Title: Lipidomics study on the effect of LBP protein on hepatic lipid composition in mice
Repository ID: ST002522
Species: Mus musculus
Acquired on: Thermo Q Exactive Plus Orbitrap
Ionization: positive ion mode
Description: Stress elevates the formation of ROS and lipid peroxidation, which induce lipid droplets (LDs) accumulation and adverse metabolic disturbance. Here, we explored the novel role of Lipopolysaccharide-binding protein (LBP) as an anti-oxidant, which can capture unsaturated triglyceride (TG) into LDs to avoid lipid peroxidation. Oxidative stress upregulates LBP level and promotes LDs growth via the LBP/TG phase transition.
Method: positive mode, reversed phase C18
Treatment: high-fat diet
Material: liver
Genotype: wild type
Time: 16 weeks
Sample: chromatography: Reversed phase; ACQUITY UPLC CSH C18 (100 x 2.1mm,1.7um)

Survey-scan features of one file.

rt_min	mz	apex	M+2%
17.22	392.2894	3.2e5	-
17.22	357.3013	2.3e5	-
17.22	283.1913	1.7e5	-
17.24	872.7734	2.3e6	-
17.24	565.5212	1.4e6	-
17.24	859.7187	9.4e5	-
17.24	860.8102	8.7e5	-
17.24	910.8262	8.2e5	-
17.24	209.6941	8.0e5	-
17.24	1665.4984	7.4e5	-
17.24	880.7488	7.3e5	-
17.24	834.7931	6.6e5	-
17.24	925.8085	6.0e5	-
17.24	1006.8826	6.0e5	-
17.24	217.1080	4.9e5	-
17.24	209.9450	4.6e5	-
17.24	256.2645	3.8e5	-
17.24	209.7002	3.6e5	-
17.24	229.1445	3.2e5	-
17.24	950.8204	2.9e5	-
17.24	488.3963	2.4e5	-
17.26	764.5772	5.0e5	-
17.26	986.8269	4.2e5	-
17.26	612.5595	3.7e5	-
17.26	482.4077	3.4e5	-
17.26	445.1223	2.2e5	-
17.28	961.8165	9.7e5	-
17.28	1038.9462	6.8e5	-
17.28	684.2057	6.5e5	-
17.28	299.2592	5.6e5	-
17.28	1024.9316	5.3e5	-
17.28	948.8114	2.7e5	-
17.28	258.0988	2.5e5	-
17.28	801.6971	2.2e5	-
17.30	391.2857	1.2e6	-
17.30	945.8692	1.2e6	-
17.30	797.7462	7.2e5	-
17.30	1008.8933	6.4e5	-
17.30	281.2486	5.1e5	-
17.30	537.1682	4.5e5	-
17.34	899.7498	2.5e6	-
17.34	313.2747	2.0e6	-
17.34	603.5379	2.0e6	-
17.34	912.8422	1.6e6	-
17.36	1659.5406	1.3e6	-
17.38	341.3062	1.4e6	-
17.39	780.7837	2.0e6	-
17.44	944.8674	2.1e6	-
17.44	279.0944	1.1e6	-
17.46	923.8085	1.5e6	-
17.46	983.8865	1.1e6	-
17.46	1732.5584	8.0e5	-
17.46	297.2435	6.6e5	-
17.46	901.8074	6.4e5	-
17.46	1734.5672	6.1e5	-
17.46	280.1635	5.1e5	-
17.46	462.1487	4.1e5	-
17.48	836.8102	2.8e6	-
17.48	862.8267	2.7e6	-
17.48	1721.5598	1.7e6	-
17.48	593.5532	1.5e6	-
17.48	1706.5456	1.5e6	73
17.48	216.7016	1.2e6	-
17.48	565.5217	1.0e6	-
17.48	1702.5938	9.1e5	-
17.48	563.5421	8.5e5	-
17.48	888.8411	7.9e5	-
17.48	970.8746	5.2e5	-
17.48	1728.6036	4.9e5	-
17.48	338.3430	4.8e5	-
17.48	277.2172	4.4e5	-
17.48	205.0868	4.2e5	-
17.48	518.4072	3.2e5	-
17.48	229.1443	3.2e5	-
17.48	245.1393	2.8e5	-
17.48	314.2785	2.8e5	-
17.48	285.2433	2.6e5	-
17.48	296.2314	2.4e5	-
17.48	311.2591	2.4e5	-
17.48	317.1459	2.1e5	-
17.48	758.2254	2.1e5	-
17.48	237.1859	2.0e5	-
17.48	265.2171	1.8e5	-
17.50	855.7453	1.5e6	-
17.50	369.3529	6.4e5	-
17.50	251.2017	4.3e5	-
17.50	253.2172	3.3e5	-
17.50	987.8389	3.2e5	-
17.50	242.1217	2.0e5	-
17.52	829.7292	2.0e6	-
17.52	882.7657	9.1e5	-
17.52	879.7439	6.3e5	-
17.52	365.1070	4.2e5	-
17.52	256.2643	3.3e5	-
17.52	235.2066	3.1e5	-
17.52	526.4334	2.7e5	-
17.52	538.1658	2.7e5	-
17.52	384.3358	2.6e5	-
17.52	357.3012	1.6e5	-
17.55	684.2065	6.6e5	-
17.55	612.1858	4.4e5	-
17.55	293.2122	3.2e5	-
17.56	1002.9490	2.4e6	-
17.56	1715.6065	2.0e6	-
17.56	914.8575	1.6e6	-
17.56	1742.6264	1.3e6	-
17.56	327.2543	6.9e5	-
17.56	941.8758	6.7e5	-
17.59	220.9584	1.4e6	-
17.59	274.2751	1.3e6	-
17.59	241.2295	8.8e5	-
17.60	300.1457	1.1e6	-
17.67	946.8831	1.6e6	-
17.69	593.5533	9.3e5	-
17.69	903.8234	7.3e5	-
17.69	916.8724	5.0e5	-
17.69	927.8268	3.2e5	-
17.69	1719.5488	3.2e5	-
17.69	438.3810	2.8e5	-
17.69	284.2959	2.5e5	-
17.71	890.8577	1.4e6	-
17.71	839.8305	1.3e6	-
17.71	860.7710	2.8e5	-
17.71	330.2652	1.6e5	-
17.71	229.1091	1.5e5	-
17.71	219.2117	1.4e5	-
17.73	883.7759	2.8e6	-
17.73	831.7364	4.5e5	-
17.73	317.1461	2.3e5	-
17.73	316.2856	1.8e5	-
17.73	758.2250	1.6e5	-
17.75	986.9150	1.9e6	51
17.75	478.3912	2.8e5	-
17.75	280.0979	2.6e5	-
17.75	765.5803	2.4e5	-
17.75	331.1616	2.0e5	-
17.75	239.2258	1.7e5	-
17.77	1004.9634	1.3e6	-
17.77	942.8874	7.6e5	-
17.77	971.7813	5.1e5	-
17.77	1775.6132	4.6e5	-
17.77	419.3174	3.7e5	-
17.77	587.4732	2.9e5	-
17.77	488.3968	2.8e5	-
17.77	223.1701	2.0e5	-
17.80	949.8956	2.7e6	-
17.80	909.7869	2.6e6	-
17.80	1771.6635	1.3e6	60
17.80	1743.6381	1.2e6	-
17.80	981.8106	9.2e5	-
17.80	1769.6484	6.9e5	-
17.80	1716.6074	5.3e5	-
17.80	462.1485	4.9e5	-
17.80	256.2646	4.9e5	-
17.80	228.4524	4.7e5	-
17.80	314.2786	3.2e5	-
17.80	342.3101	3.1e5	-
17.80	298.2469	2.6e5	-
17.80	474.3812	2.2e5	-
17.82	301.5502	1.0e6	-
17.82	663.4568	7.9e5	-
17.82	282.2803	7.4e5	-
17.82	263.2381	7.2e5	-
17.82	1778.6246	5.3e5	-
17.82	898.7887	4.3e5	-
17.82	873.7774	4.3e5	-
17.82	339.2908	3.8e5	-
17.82	283.2643	2.8e5	-
17.82	518.4077	2.7e5	-
17.82	228.2332	2.5e5	-
17.82	209.1546	2.3e5	-
17.84	612.5596	4.3e5	-
17.84	258.0988	3.6e5	-
17.84	512.4181	3.2e5	-
17.84	235.1703	2.6e5	-
17.84	339.3465	2.5e5	-
17.84	223.1339	1.9e5	-
17.84	215.1288	1.8e5	-
17.84	206.1956	1.7e5	-
17.84	237.1648	1.4e5	-
17.86	974.9141	4.8e5	-
17.86	879.7444	4.2e5	-
17.86	1691.5173	2.6e5	-
17.88	918.8899	1.0e6	-
17.88	944.9054	2.5e5	-
17.88	897.7299	1.0e5	-
17.90	892.8744	1.7e6	-
17.90	927.8388	1.4e6	22
17.90	413.2681	2.2e5	-
17.90	610.5441	1.5e5	-
17.93	866.8586	1.7e6	-
17.93	600.4723	1.2e5	-
17.95	1014.9465	3.8e5	-
17.95	869.7607	1.0e5	-
17.97	988.9312	1.8e6	-
17.97	967.8710	6.6e5	-
17.97	1692.5290	6.2e5	66
17.97	874.7385	6.0e5	-
17.97	856.8173	3.8e5	-
17.97	1718.5411	3.4e5	-
